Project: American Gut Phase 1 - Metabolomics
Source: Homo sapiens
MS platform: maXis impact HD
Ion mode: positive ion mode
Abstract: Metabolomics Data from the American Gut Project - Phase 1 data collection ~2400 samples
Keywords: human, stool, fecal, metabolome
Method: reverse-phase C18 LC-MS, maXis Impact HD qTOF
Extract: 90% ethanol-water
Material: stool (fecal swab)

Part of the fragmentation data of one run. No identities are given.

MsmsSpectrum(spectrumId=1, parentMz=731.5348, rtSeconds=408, peak_list=[
    (89.059, 5),
    (133.086, 7),
    (255.232, 100),
    (256.235, 18),
    (713.503, 5),
    (731.536, 16)
])

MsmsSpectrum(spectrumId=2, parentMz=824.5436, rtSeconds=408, peak_list=[
    (255.232, 3),
    (256.234, 3),
    (257.238, 2),
    (595.329, 2),
    (596.337, 1),
    (820.590, 4),
    (821.591, 1),
    (824.543, 100)
])

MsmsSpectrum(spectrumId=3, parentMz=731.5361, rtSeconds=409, peak_list=[
    (89.060, 4),
    (133.086, 7),
    (255.232, 100),
    (256.236, 17),
    (713.506, 12),
    (714.509, 4),
    (731.536, 36)
])

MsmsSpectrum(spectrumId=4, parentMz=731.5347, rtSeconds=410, peak_list=[
    (89.060, 5),
    (133.085, 6),
    (255.232, 100),
    (256.235, 19),
    (713.506, 8),
    (731.536, 21)
])

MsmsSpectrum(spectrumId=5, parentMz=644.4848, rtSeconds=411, peak_list=[
    (89.060, 4),
    (133.086, 5),
    (255.232, 100),
    (256.235, 19),
    (625.453, 13),
    (626.459, 5),
    (642.480, 50),
    (644.484, 4)
])

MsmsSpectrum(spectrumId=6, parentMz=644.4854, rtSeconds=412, peak_list=[
    (133.085, 5),
    (255.232, 100),
    (256.235, 18),
    (625.453, 14),
    (626.454, 5),
    (642.480, 47),
    (644.484, 4)
])

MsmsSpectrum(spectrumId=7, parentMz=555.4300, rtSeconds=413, peak_list=[
    (255.231, 100),
    (256.235, 17),
    (537.401, 18),
    (538.403, 5),
    (555.431, 7)
])

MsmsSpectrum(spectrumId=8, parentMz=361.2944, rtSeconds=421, peak_list=[
    (119.067, 5),
    (151.093, 6),
    (195.980, 8),
    (199.137, 7),
    (201.136, 8),
    (237.228, 5),
    (255.230, 100),
    (256.243, 12),
    (257.741, 10),
    (359.278, 8),
    (359.336, 7),
    (359.366, 14)
])

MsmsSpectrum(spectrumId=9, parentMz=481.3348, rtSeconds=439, peak_list=[
    (87.046, 5),
    (89.059, 16),
    (133.084, 23),
    (177.111, 10),
    (221.138, 5),
    (283.263, 100),
    (284.266, 15),
    (479.336, 28)
])

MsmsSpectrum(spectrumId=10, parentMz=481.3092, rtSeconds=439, peak_list=[
    (89.059, 13),
    (133.085, 17),
    (177.112, 9),
    (221.137, 5),
    (239.239, 4),
    (283.263, 72),
    (284.266, 14),
    (479.334, 11),
    (481.308, 100)
])

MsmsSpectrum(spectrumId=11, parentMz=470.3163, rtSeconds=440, peak_list=[
    (89.059, 5),
    (95.084, 5),
    (123.117, 4),
    (133.085, 10),
    (163.115, 4),
    (188.117, 5),
    (189.164, 4),
    (239.233, 5),
    (283.262, 100),
    (284.263, 15),
    (470.320, 7)
])

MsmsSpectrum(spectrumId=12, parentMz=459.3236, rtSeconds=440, peak_list=[
    (85.102, 4),
    (89.059, 31),
    (133.085, 17),
    (177.110, 10),
    (265.166, 4),
    (283.263, 100),
    (284.268, 25),
    (457.351, 19)
])

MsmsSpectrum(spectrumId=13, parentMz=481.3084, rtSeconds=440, peak_list=[
    (89.060, 11),
    (133.085, 10),
    (177.111, 8),
    (283.263, 54),
    (284.264, 12),
    (479.333, 3),
    (481.307, 100)
])

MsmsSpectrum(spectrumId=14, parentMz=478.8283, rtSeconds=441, peak_list=[
    (89.059, 13),
    (133.087, 8),
    (177.110, 6),
    (239.235, 9),
    (283.263, 100),
    (284.267, 15)
])

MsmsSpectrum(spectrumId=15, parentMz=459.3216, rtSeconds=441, peak_list=[
    (81.070, 4),
    (87.044, 4),
    (89.060, 18),
    (133.085, 26),
    (177.111, 14),
    (221.135, 5),
    (283.264, 100),
    (284.267, 15),
    (457.346, 6)
])

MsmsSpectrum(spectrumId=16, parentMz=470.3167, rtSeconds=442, peak_list=[
    (95.086, 11),
    (117.057, 7),
    (133.085, 16),
    (166.091, 11),
    (177.165, 8),
    (188.073, 11),
    (217.159, 8),
    (239.235, 14),
    (283.262, 100),
    (284.272, 14),
    (285.275, 10),
    (322.307, 10),
    (425.295, 9),
    (470.319, 13)
])

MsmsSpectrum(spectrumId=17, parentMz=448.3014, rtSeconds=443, peak_list=[
    (109.068, 6),
    (123.119, 6),
    (126.023, 6),
    (137.118, 7),
    (144.074, 6),
    (177.110, 7),
    (183.177, 5),
    (215.158, 6),
    (237.877, 6),
    (239.234, 12),
    (283.215, 8),
    (283.263, 100),
    (284.259, 16),
    (410.922, 6)
])

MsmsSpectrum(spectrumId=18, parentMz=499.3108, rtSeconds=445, peak_list=[
    (117.089, 46),
    (124.081, 43),
    (136.120, 79),
    (146.093, 45),
    (166.102, 100),
    (177.113, 47),
    (203.176, 47),
    (233.224, 43),
    (256.245, 43),
    (293.179, 46),
    (351.263, 51),
    (441.327, 79),
    (496.754, 58),
    (497.340, 74)
])

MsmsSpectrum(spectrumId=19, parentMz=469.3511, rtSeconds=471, peak_list=[
    (143.108, 9),
    (161.135, 8),
    (171.136, 14),
    (201.096, 10),
    (227.203, 10),
    (287.887, 9),
    (349.304, 12),
    (357.263, 8),
    (409.265, 8),
    (466.339, 11),
    (467.259, 9),
    (467.332, 10),
    (467.528, 17),
    (469.346, 100)
])

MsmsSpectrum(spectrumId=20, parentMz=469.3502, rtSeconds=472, peak_list=[
    (89.057, 8),
    (91.051, 4),
    (136.121, 4),
    (167.031, 3),
    (171.137, 6),
    (208.074, 3),
    (227.198, 18),
    (231.175, 4),
    (311.296, 18),
    (436.831, 4),
    (466.338, 6),
    (466.537, 18),
    (467.547, 5),
    (469.351, 100)
])

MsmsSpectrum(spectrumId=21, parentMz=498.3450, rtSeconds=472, peak_list=[
    (89.059, 40),
    (133.086, 21),
    (134.087, 4),
    (155.098, 5),
    (177.113, 13),
    (221.139, 5),
    (267.263, 5),
    (311.295, 100),
    (312.297, 41),
    (313.303, 7),
    (495.326, 21),
    (495.824, 13),
    (496.328, 5),
    (498.348, 19)
])

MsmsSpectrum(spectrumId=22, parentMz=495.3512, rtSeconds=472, peak_list=[
    (89.059, 20),
    (133.085, 19),
    (155.098, 5),
    (171.138, 5),
    (177.111, 16),
    (221.138, 7),
    (311.294, 100),
    (312.297, 18)
])

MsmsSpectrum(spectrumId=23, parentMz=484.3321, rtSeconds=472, peak_list=[
    (109.100, 7),
    (171.138, 7),
    (199.102, 5),
    (210.117, 12),
    (227.200, 6),
    (311.293, 100),
    (312.298, 23),
    (313.291, 7),
    (333.182, 5),
    (377.211, 8),
    (394.180, 5),
    (484.339, 4)
])

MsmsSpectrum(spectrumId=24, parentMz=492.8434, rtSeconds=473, peak_list=[
    (87.045, 5),
    (89.058, 20),
    (133.086, 25),
    (177.110, 14),
    (297.282, 11),
    (311.295, 100),
    (312.297, 26),
    (313.305, 5)
])

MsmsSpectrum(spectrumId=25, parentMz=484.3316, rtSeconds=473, peak_list=[
    (85.102, 6),
    (95.087, 6),
    (166.089, 5),
    (232.137, 6),
    (267.268, 13),
    (311.294, 100),
    (312.298, 26),
    (482.371, 6)
])

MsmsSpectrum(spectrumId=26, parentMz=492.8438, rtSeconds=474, peak_list=[
    (89.060, 21),
    (133.086, 21),
    (177.109, 12),
    (221.136, 6),
    (297.281, 10),
    (298.281, 5),
    (311.294, 100),
    (312.297, 19)
])

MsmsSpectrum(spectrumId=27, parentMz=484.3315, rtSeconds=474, peak_list=[
    (89.058, 8),
    (133.082, 5),
    (177.114, 5),
    (267.268, 8),
    (311.296, 100),
    (312.297, 26),
    (313.300, 6)
])

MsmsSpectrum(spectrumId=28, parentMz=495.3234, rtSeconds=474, peak_list=[
    (89.060, 25),
    (133.085, 11),
    (177.112, 10),
    (311.296, 99),
    (312.298, 20),
    (495.322, 100)
])

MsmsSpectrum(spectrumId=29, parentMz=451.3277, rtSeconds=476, peak_list=[
    (80.055, 4),
    (89.059, 20),
    (124.082, 5),
    (133.085, 27),
    (134.088, 5),
    (171.137, 7),
    (177.111, 19),
    (183.174, 5),
    (221.134, 7),
    (227.202, 6),
    (267.267, 5),
    (311.292, 100),
    (312.298, 17)
])

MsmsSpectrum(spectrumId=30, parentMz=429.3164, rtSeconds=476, peak_list=[
    (85.099, 6),
    (89.061, 19),
    (121.098, 7),
    (133.086, 40),
    (163.147, 6),
    (171.139, 6),
    (177.115, 27),
    (178.118, 6),
    (221.138, 10),
    (227.198, 10),
    (267.270, 14),
    (311.293, 100),
    (312.297, 11),
    (326.798, 6)
])

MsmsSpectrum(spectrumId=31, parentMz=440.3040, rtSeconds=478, peak_list=[
    (85.104, 15),
    (89.063, 32),
    (123.115, 14),
    (127.116, 18),
    (128.115, 22),
    (139.148, 19),
    (155.145, 19),
    (187.137, 13),
    (228.203, 21),
    (255.224, 26),
    (311.296, 100),
    (312.297, 78),
    (359.135, 18),
    (438.508, 32)
])

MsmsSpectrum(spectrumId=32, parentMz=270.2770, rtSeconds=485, peak_list=[
    (85.101, 5),
    (86.062, 3),
    (97.100, 3),
    (151.145, 1),
    (230.140, 2),
    (253.261, 2),
    (270.279, 100)
])

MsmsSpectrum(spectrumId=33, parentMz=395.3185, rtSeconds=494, peak_list=[
    (85.098, 7),
    (123.117, 9),
    (147.113, 8),
    (162.141, 7),
    (165.094, 5),
    (182.946, 6),
    (307.245, 7),
    (314.216, 8),
    (377.186, 6),
    (378.314, 5),
    (391.146, 5),
    (392.308, 6),
    (393.212, 14),
    (395.315, 100)
])

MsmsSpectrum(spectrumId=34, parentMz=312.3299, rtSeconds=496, peak_list=[
    (87.080, 62),
    (102.092, 71),
    (113.091, 55),
    (117.069, 55),
    (135.118, 64),
    (136.120, 55),
    (145.096, 100),
    (212.116, 40),
    (214.872, 76),
    (275.230, 57),
    (279.229, 43),
    (293.274, 52),
    (295.222, 55),
    (310.308, 48)
])

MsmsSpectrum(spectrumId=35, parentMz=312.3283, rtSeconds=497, peak_list=[
    (107.085, 6),
    (111.078, 3),
    (117.074, 4),
    (125.097, 5),
    (193.160, 4),
    (197.133, 3),
    (232.175, 4),
    (237.143, 5),
    (287.806, 3),
    (293.284, 6),
    (310.141, 7),
    (312.325, 100)
])

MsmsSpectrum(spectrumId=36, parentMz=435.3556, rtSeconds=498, peak_list=[
    (95.080, 5),
    (97.065, 5),
    (98.983, 100),
    (116.994, 7),
    (170.111, 5),
    (180.971, 5),
    (221.113, 5),
    (229.000, 17),
    (240.017, 5),
    (247.006, 10),
    (267.082, 6),
    (297.115, 5),
    (416.352, 7),
    (433.297, 16)
])

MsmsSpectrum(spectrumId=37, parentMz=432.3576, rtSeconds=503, peak_list=[
    (81.072, 8),
    (85.100, 8),
    (98.984, 68),
    (109.102, 25),
    (117.000, 14),
    (152.084, 22),
    (164.082, 11),
    (175.077, 9),
    (190.076, 8),
    (191.106, 100),
    (325.310, 9),
    (394.381, 10),
    (397.347, 11),
    (432.363, 42)
])

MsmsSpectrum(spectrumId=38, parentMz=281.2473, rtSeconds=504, peak_list=[
    (83.084, 100),
    (84.080, 31),
    (97.102, 52),
    (115.073, 36),
    (139.146, 33),
    (145.019, 33),
    (147.115, 44),
    (171.106, 36),
    (223.192, 39),
    (231.869, 37),
    (259.890, 41),
    (265.260, 52),
    (276.999, 37),
    (281.248, 69)
])

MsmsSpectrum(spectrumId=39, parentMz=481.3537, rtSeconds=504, peak_list=[
    (85.101, 6),
    (87.045, 10),
    (107.085, 7),
    (150.140, 11),
    (173.140, 6),
    (175.142, 6),
    (185.113, 6),
    (201.124, 7),
    (217.161, 8),
    (219.165, 6),
    (293.236, 7),
    (411.225, 7),
    (462.455, 6),
    (481.351, 100)
])

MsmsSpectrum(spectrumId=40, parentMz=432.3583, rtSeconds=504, peak_list=[
    (98.984, 45),
    (109.100, 14),
    (127.113, 5),
    (151.071, 11),
    (152.081, 10),
    (164.084, 23),
    (165.086, 6),
    (189.091, 7),
    (191.107, 100),
    (192.109, 17),
    (194.994, 6),
    (414.335, 7),
    (415.350, 7),
    (432.360, 57)
])

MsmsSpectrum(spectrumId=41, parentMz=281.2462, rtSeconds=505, peak_list=[
    (82.066, 49),
    (83.084, 26),
    (84.099, 28),
    (97.102, 84),
    (111.114, 49),
    (125.077, 39),
    (129.092, 39),
    (135.113, 36),
    (169.118, 52),
    (234.227, 34),
    (245.245, 56),
    (263.238, 100),
    (266.283, 36),
    (279.086, 26)
])

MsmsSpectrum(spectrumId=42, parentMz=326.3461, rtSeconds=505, peak_list=[
    (87.081, 4),
    (125.111, 6),
    (206.095, 4),
    (281.192, 6),
    (284.294, 100),
    (285.298, 34),
    (324.330, 11),
    (326.347, 54)
])

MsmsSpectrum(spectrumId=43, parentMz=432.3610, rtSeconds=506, peak_list=[
    (98.983, 83),
    (116.995, 12),
    (149.062, 13),
    (155.021, 9),
    (164.082, 14),
    (166.095, 13),
    (173.095, 16),
    (177.094, 12),
    (189.089, 13),
    (191.106, 78),
    (199.002, 12),
    (325.312, 21),
    (415.357, 28),
    (432.359, 100)
])

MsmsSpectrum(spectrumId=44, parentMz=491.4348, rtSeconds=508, peak_list=[
    (89.059, 11),
    (133.080, 6),
    (166.094, 7),
    (173.060, 7),
    (177.115, 17),
    (240.147, 8),
    (288.064, 5),
    (311.293, 100),
    (312.295, 17),
    (339.291, 5),
    (411.337, 4),
    (466.217, 5),
    (475.427, 7),
    (491.441, 25)
])

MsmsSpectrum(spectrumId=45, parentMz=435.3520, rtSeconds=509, peak_list=[
    (86.070, 4),
    (98.984, 100),
    (100.985, 4),
    (116.994, 15),
    (117.997, 5),
    (164.986, 5),
    (182.968, 5),
    (183.114, 5),
    (191.075, 7),
    (214.997, 9),
    (229.006, 7),
    (267.169, 6),
    (363.315, 5),
    (433.298, 19)
])

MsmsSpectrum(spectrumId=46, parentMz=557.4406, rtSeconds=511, peak_list=[
    (86.059, 7),
    (117.090, 14),
    (144.100, 6),
    (173.155, 11),
    (175.132, 5),
    (233.172, 5),
    (555.388, 100),
    (557.444, 71)
])

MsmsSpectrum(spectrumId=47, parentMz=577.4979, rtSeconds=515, peak_list=[
    (209.150, 26),
    (227.202, 48),
    (279.234, 27),
    (352.250, 18),
    (391.361, 26),
    (463.376, 32),
    (477.391, 25),
    (539.454, 20),
    (557.459, 47),
    (558.469, 19),
    (559.473, 100),
    (560.483, 46),
    (561.477, 34),
    (575.468, 24)
])

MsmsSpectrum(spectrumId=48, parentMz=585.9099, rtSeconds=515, peak_list=[
    (95.083, 10),
    (117.052, 13),
    (117.086, 11),
    (133.085, 10),
    (183.171, 8),
    (227.198, 100),
    (228.204, 16),
    (283.263, 11),
    (558.017, 9),
    (567.495, 8),
    (582.853, 10),
    (582.892, 12),
    (583.398, 16),
    (585.910, 9)
])

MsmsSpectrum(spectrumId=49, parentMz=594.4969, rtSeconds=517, peak_list=[
    (87.044, 12),
    (109.102, 6),
    (117.088, 4),
    (203.129, 6),
    (227.201, 7),
    (279.230, 6),
    (310.315, 14),
    (311.316, 9),
    (339.325, 100),
    (340.332, 18),
    (577.465, 15),
    (591.439, 23),
    (592.403, 5),
    (594.493, 21)
])

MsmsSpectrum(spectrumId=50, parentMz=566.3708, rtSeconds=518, peak_list=[
    (117.087, 11),
    (175.134, 8),
    (177.115, 9),
    (227.199, 58),
    (228.204, 6),
    (255.235, 7),
    (282.102, 6),
    (282.284, 13),
    (283.272, 7),
    (310.303, 13),
    (311.298, 6),
    (563.899, 10),
    (564.390, 8),
    (566.375, 100)
])

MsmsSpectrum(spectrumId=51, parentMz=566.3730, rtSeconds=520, peak_list=[
    (99.079, 9),
    (151.153, 9),
    (175.130, 7),
    (204.139, 8),
    (227.202, 54),
    (233.181, 13),
    (282.277, 13),
    (310.307, 12),
    (311.314, 10),
    (327.340, 8),
    (546.479, 7),
    (563.882, 7),
    (564.392, 13),
    (566.372, 100)
])

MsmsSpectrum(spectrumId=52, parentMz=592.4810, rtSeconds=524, peak_list=[
    (115.112, 17),
    (117.090, 61),
    (171.139, 100),
    (173.153, 24),
    (175.133, 12),
    (199.166, 52),
    (200.171, 12),
    (227.201, 69),
    (228.199, 11),
    (233.179, 26),
    (255.232, 67),
    (310.316, 27),
    (334.243, 11),
    (592.475, 84)
])

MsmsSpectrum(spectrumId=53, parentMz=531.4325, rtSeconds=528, peak_list=[
    (117.094, 35),
    (157.120, 16),
    (171.137, 39),
    (175.129, 20),
    (199.170, 83),
    (200.167, 12),
    (227.201, 100),
    (228.203, 18),
    (233.179, 14),
    (238.249, 14),
    (255.232, 81),
    (256.235, 32),
    (311.305, 11),
    (529.332, 11)
])

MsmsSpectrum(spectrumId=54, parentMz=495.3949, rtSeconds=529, peak_list=[
    (98.984, 100),
    (99.083, 6),
    (115.069, 6),
    (116.991, 11),
    (157.121, 8),
    (177.114, 6),
    (229.040, 9),
    (267.171, 7),
    (283.168, 11),
    (328.167, 7),
    (391.192, 7),
    (435.322, 5),
    (435.359, 30),
    (457.294, 8)
])

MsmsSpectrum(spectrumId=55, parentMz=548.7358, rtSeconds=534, peak_list=[
    (99.081, 11),
    (102.069, 13),
    (108.087, 11),
    (115.077, 14),
    (117.091, 100),
    (118.094, 26),
    (146.109, 18),
    (150.064, 11),
    (175.133, 89),
    (204.150, 28),
    (233.171, 28),
    (291.221, 19),
    (309.237, 12),
    (493.998, 14)
])

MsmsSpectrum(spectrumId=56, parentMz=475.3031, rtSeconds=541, peak_list=[
    (98.984, 100),
    (116.995, 8),
    (251.040, 6),
    (267.171, 19),
    (307.112, 5),
    (363.166, 10),
    (419.197, 4),
    (419.231, 7),
    (435.358, 18),
    (436.365, 5),
    (472.330, 7),
    (473.311, 8),
    (475.299, 6)
])

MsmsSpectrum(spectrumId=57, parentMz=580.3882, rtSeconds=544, peak_list=[
    (125.132, 15),
    (175.134, 33),
    (183.139, 16),
    (186.129, 18),
    (227.202, 47),
    (244.165, 21),
    (255.230, 42),
    (256.234, 16),
    (302.208, 22),
    (320.247, 16),
    (561.504, 21),
    (562.495, 18),
    (578.506, 16),
    (580.387, 100)
])

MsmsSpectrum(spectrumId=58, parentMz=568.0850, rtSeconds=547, peak_list=[
    (117.091, 13),
    (175.131, 9),
    (233.170, 5),
    (281.293, 18),
    (282.279, 99),
    (283.283, 24),
    (299.306, 24),
    (309.327, 16),
    (310.310, 100),
    (311.313, 24),
    (327.334, 16),
    (328.338, 9),
    (565.566, 98),
    (566.568, 48)
])

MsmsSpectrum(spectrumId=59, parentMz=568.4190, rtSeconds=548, peak_list=[
    (117.090, 10),
    (175.134, 8),
    (204.155, 5),
    (281.294, 20),
    (282.279, 99),
    (283.280, 20),
    (299.304, 24),
    (309.328, 14),
    (310.310, 95),
    (311.312, 22),
    (327.339, 14),
    (328.338, 7),
    (565.568, 100),
    (566.572, 52)
])

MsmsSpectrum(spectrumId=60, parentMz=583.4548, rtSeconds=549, peak_list=[
    (81.028, 4),
    (97.063, 5),
    (117.094, 9),
    (135.100, 4),
    (175.134, 10),
    (186.126, 7),
    (215.152, 5),
    (263.228, 4),
    (290.925, 4),
    (558.027, 4),
    (581.273, 5),
    (581.444, 34),
    (581.549, 5),
    (583.454, 100)
])

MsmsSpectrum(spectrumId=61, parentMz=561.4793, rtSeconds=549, peak_list=[
    (124.087, 20),
    (227.204, 9),
    (282.280, 100),
    (283.281, 9),
    (299.307, 13),
    (309.324, 8),
    (310.310, 76),
    (327.338, 7),
    (367.357, 12),
    (368.363, 7),
    (559.347, 7),
    (559.390, 33),
    (559.461, 15),
    (561.484, 32)
])

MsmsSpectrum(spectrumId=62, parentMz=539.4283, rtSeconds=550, peak_list=[
    (87.042, 9),
    (97.103, 8),
    (123.121, 6),
    (133.085, 10),
    (254.242, 7),
    (281.314, 8),
    (282.280, 41),
    (283.283, 13),
    (299.302, 12),
    (371.099, 7),
    (491.425, 8),
    (536.424, 9),
    (537.533, 31),
    (539.428, 100)
])

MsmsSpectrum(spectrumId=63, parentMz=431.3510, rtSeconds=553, peak_list=[
    (98.983, 100),
    (116.994, 5),
    (151.074, 11),
    (165.053, 4),
    (165.091, 45),
    (167.069, 26),
    (181.090, 4),
    (191.105, 5),
    (207.101, 5),
    (219.136, 6),
    (221.115, 10),
    (429.281, 8),
    (429.372, 37),
    (431.347, 57)
])

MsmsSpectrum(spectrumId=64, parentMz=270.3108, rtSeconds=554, peak_list=[
    (85.096, 11),
    (95.086, 7),
    (228.225, 7),
    (242.847, 12),
    (270.314, 100)
])

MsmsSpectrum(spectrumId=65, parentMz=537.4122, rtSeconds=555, peak_list=[
    (87.028, 4),
    (87.046, 5),
    (271.242, 4),
    (282.282, 25),
    (283.287, 5),
    (284.256, 4),
    (284.299, 4),
    (299.303, 5),
    (300.302, 7),
    (333.269, 4),
    (435.207, 4),
    (478.296, 4),
    (535.799, 5),
    (537.416, 100)
])

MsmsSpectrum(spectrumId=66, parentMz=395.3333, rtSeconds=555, peak_list=[
    (81.074, 10),
    (125.130, 8),
    (135.114, 9),
    (137.135, 8),
    (212.145, 7),
    (215.185, 9),
    (224.878, 6),
    (256.261, 9),
    (336.019, 6),
    (350.162, 7),
    (377.291, 5),
    (393.203, 27),
    (393.390, 10),
    (395.330, 100)
])

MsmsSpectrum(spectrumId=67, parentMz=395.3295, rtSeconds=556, peak_list=[
    (107.049, 6),
    (113.058, 6),
    (125.131, 8),
    (149.194, 7),
    (159.114, 11),
    (161.128, 6),
    (171.116, 8),
    (175.113, 11),
    (227.196, 13),
    (253.068, 6),
    (377.318, 9),
    (380.273, 8),
    (393.207, 8),
    (395.331, 100)
])

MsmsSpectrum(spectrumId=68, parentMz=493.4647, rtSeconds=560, peak_list=[
    (95.083, 9),
    (98.959, 10),
    (98.984, 100),
    (99.988, 8),
    (221.157, 8),
    (227.196, 8),
    (267.173, 10),
    (435.363, 12),
    (436.352, 14),
    (475.447, 10),
    (476.436, 9),
    (478.486, 16),
    (491.268, 8),
    (491.307, 10)
])

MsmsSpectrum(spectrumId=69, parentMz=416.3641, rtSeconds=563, peak_list=[
    (119.087, 3),
    (133.086, 3),
    (150.066, 7),
    (151.075, 62),
    (152.082, 12),
    (164.082, 5),
    (177.093, 7),
    (191.107, 16),
    (205.123, 9),
    (416.366, 100)
])

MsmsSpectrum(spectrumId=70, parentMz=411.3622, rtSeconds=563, peak_list=[
    (81.070, 11),
    (93.070, 14),
    (97.063, 14),
    (109.063, 11),
    (121.103, 15),
    (123.079, 10),
    (143.087, 12),
    (151.070, 14),
    (165.091, 12),
    (200.123, 11),
    (219.139, 15),
    (231.217, 11),
    (374.364, 13),
    (411.365, 100)
])

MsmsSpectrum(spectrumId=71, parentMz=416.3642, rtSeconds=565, peak_list=[
    (123.080, 3),
    (150.066, 8),
    (151.075, 75),
    (152.080, 6),
    (177.091, 8),
    (191.107, 15),
    (205.122, 5),
    (416.365, 100)
])

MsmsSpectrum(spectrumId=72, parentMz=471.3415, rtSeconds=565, peak_list=[
    (133.087, 52),
    (177.088, 50),
    (185.059, 33),
    (197.135, 53),
    (213.085, 43),
    (231.118, 45),
    (281.281, 37),
    (289.178, 37),
    (393.337, 55),
    (410.277, 42),
    (423.355, 43),
    (468.300, 48),
    (469.283, 35),
    (469.365, 100)
])

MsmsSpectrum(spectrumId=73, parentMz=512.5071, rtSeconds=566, peak_list=[
    (162.119, 27),
    (162.873, 39),
    (226.256, 27),
    (238.255, 35),
    (253.256, 33),
    (270.274, 30),
    (384.976, 26),
    (475.471, 26),
    (492.476, 87),
    (493.470, 29),
    (493.496, 30),
    (494.491, 95),
    (495.494, 54),
    (512.509, 100)
])

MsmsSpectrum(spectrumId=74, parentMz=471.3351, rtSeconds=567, peak_list=[
    (98.984, 6),
    (104.993, 13),
    (175.132, 7),
    (177.092, 5),
    (216.137, 5),
    (227.202, 8),
    (303.137, 5),
    (424.344, 5),
    (451.330, 5),
    (451.438, 6),
    (465.261, 6),
    (469.310, 9),
    (469.349, 9),
    (471.335, 100)
])

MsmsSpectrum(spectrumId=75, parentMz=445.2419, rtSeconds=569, peak_list=[
    (135.115, 9),
    (165.091, 15),
    (166.093, 10),
    (172.096, 8),
    (177.088, 10),
    (307.299, 10),
    (399.230, 18),
    (401.386, 10),
    (430.393, 9),
    (442.415, 9),
    (443.219, 8),
    (443.303, 23),
    (443.328, 36),
    (445.245, 100)
])

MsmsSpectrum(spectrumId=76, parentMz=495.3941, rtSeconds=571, peak_list=[
    (87.045, 9),
    (98.961, 6),
    (98.984, 100),
    (153.006, 5),
    (227.208, 4),
    (267.172, 23),
    (268.177, 8),
    (313.194, 5),
    (392.422, 4),
    (393.315, 4),
    (411.096, 4),
    (435.363, 26),
    (457.348, 10),
    (493.218, 15)
])

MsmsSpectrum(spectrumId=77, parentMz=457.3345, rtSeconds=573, peak_list=[
    (87.041, 6),
    (93.068, 3),
    (269.179, 6),
    (296.321, 4),
    (302.272, 4),
    (307.168, 5),
    (330.180, 4),
    (384.352, 7),
    (442.327, 3),
    (454.221, 4),
    (455.376, 7),
    (457.340, 100)
])

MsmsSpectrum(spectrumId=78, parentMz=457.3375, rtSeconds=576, peak_list=[
    (100.986, 9),
    (119.085, 8),
    (121.011, 6),
    (159.081, 5),
    (187.038, 13),
    (253.156, 6),
    (273.822, 7),
    (278.214, 7),
    (307.229, 8),
    (327.221, 7),
    (408.424, 6),
    (454.522, 7),
    (455.341, 6),
    (457.340, 100)
])

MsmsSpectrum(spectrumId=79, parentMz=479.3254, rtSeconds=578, peak_list=[
    (87.044, 12),
    (98.984, 100),
    (116.996, 9),
    (267.168, 5),
    (311.232, 5),
    (314.253, 5),
    (357.230, 4),
    (435.363, 13),
    (436.377, 7),
    (476.236, 5),
    (477.410, 6),
    (479.320, 27)
])

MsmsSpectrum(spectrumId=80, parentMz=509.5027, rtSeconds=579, peak_list=[
    (226.216, 15),
    (252.205, 10),
    (253.260, 21),
    (254.215, 11),
    (254.245, 83),
    (256.263, 14),
    (271.271, 24),
    (281.297, 41),
    (282.283, 33),
    (283.264, 13),
    (299.304, 19),
    (466.376, 17),
    (507.337, 27),
    (509.496, 100)
])

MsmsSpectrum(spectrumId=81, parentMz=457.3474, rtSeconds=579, peak_list=[
    (89.060, 6),
    (165.083, 6),
    (187.037, 10),
    (207.097, 6),
    (235.050, 6),
    (261.066, 5),
    (289.153, 7),
    (347.184, 6),
    (348.090, 8),
    (370.950, 5),
    (411.264, 6),
    (454.523, 5),
    (454.699, 6),
    (457.342, 100)
])

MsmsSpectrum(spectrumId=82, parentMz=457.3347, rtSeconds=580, peak_list=[
    (153.087, 5),
    (165.090, 6),
    (240.145, 4),
    (285.246, 4),
    (289.162, 4),
    (365.368, 5),
    (381.337, 5),
    (396.987, 4),
    (411.161, 3),
    (413.385, 4),
    (454.409, 4),
    (454.491, 4),
    (455.332, 3),
    (457.339, 100)
])

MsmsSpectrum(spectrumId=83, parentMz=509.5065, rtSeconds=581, peak_list=[
    (121.104, 10),
    (236.117, 10),
    (254.250, 43),
    (255.268, 11),
    (271.268, 10),
    (281.292, 23),
    (282.281, 40),
    (283.168, 12),
    (283.280, 24),
    (299.304, 13),
    (310.303, 11),
    (311.322, 12),
    (507.355, 14),
    (509.509, 100)
])

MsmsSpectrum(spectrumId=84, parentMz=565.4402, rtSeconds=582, peak_list=[
    (262.262, 9),
    (281.296, 11),
    (282.277, 53),
    (299.306, 21),
    (309.321, 14),
    (310.315, 21),
    (311.306, 11),
    (326.266, 29),
    (328.334, 15),
    (546.486, 10),
    (562.338, 12),
    (563.338, 12),
    (563.379, 17),
    (565.442, 100)
])

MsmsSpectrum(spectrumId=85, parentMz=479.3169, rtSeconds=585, peak_list=[
    (98.983, 100),
    (116.993, 8),
    (129.089, 8),
    (161.056, 9),
    (166.096, 12),
    (267.168, 16),
    (267.234, 10),
    (349.359, 10),
    (435.359, 22),
    (436.371, 14),
    (459.456, 11),
    (460.269, 15),
    (460.439, 9),
    (479.322, 77)
])

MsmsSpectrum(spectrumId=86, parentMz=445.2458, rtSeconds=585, peak_list=[
    (165.082, 7),
    (181.131, 6),
    (185.076, 5),
    (227.197, 5),
    (269.176, 5),
    (295.189, 6),
    (353.234, 6),
    (373.243, 5),
    (399.189, 6),
    (399.238, 9),
    (443.295, 15),
    (443.331, 25),
    (443.397, 5),
    (445.245, 100)
])

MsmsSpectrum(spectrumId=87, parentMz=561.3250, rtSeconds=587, peak_list=[
    (124.085, 28),
    (173.113, 5),
    (183.067, 5),
    (219.120, 5),
    (242.286, 5),
    (330.167, 5),
    (399.152, 5),
    (477.535, 7),
    (497.450, 5),
    (515.326, 9),
    (516.317, 5),
    (559.378, 80),
    (559.517, 27),
    (561.329, 100)
])

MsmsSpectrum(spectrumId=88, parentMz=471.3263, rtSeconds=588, peak_list=[
    (159.114, 8),
    (161.093, 7),
    (161.134, 7),
    (283.921, 6),
    (289.173, 5),
    (311.113, 5),
    (363.173, 5),
    (468.269, 5),
    (469.308, 6),
    (469.384, 11),
    (471.330, 100)
])

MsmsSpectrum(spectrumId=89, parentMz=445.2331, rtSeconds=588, peak_list=[
    (125.059, 20),
    (133.091, 29),
    (139.074, 35),
    (140.083, 28),
    (175.098, 26),
    (204.150, 29),
    (243.209, 35),
    (291.233, 20),
    (377.888, 33),
    (397.172, 23),
    (443.284, 59),
    (443.335, 100),
    (443.463, 20),
    (443.717, 24)
])

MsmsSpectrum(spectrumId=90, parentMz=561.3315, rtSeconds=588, peak_list=[
    (81.029, 4),
    (87.043, 4),
    (124.085, 9),
    (204.143, 7),
    (228.204, 4),
    (258.108, 4),
    (282.283, 9),
    (429.841, 5),
    (445.246, 4),
    (515.321, 11),
    (558.628, 5),
    (559.388, 56),
    (559.521, 15),
    (561.327, 100)
])

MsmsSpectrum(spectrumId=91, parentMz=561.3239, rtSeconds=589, peak_list=[
    (82.945, 9),
    (124.087, 7),
    (124.115, 7),
    (149.129, 9),
    (217.193, 7),
    (253.139, 8),
    (282.286, 18),
    (310.311, 11),
    (457.274, 9),
    (515.310, 22),
    (516.313, 7),
    (559.384, 90),
    (559.515, 9),
    (561.321, 100)
])
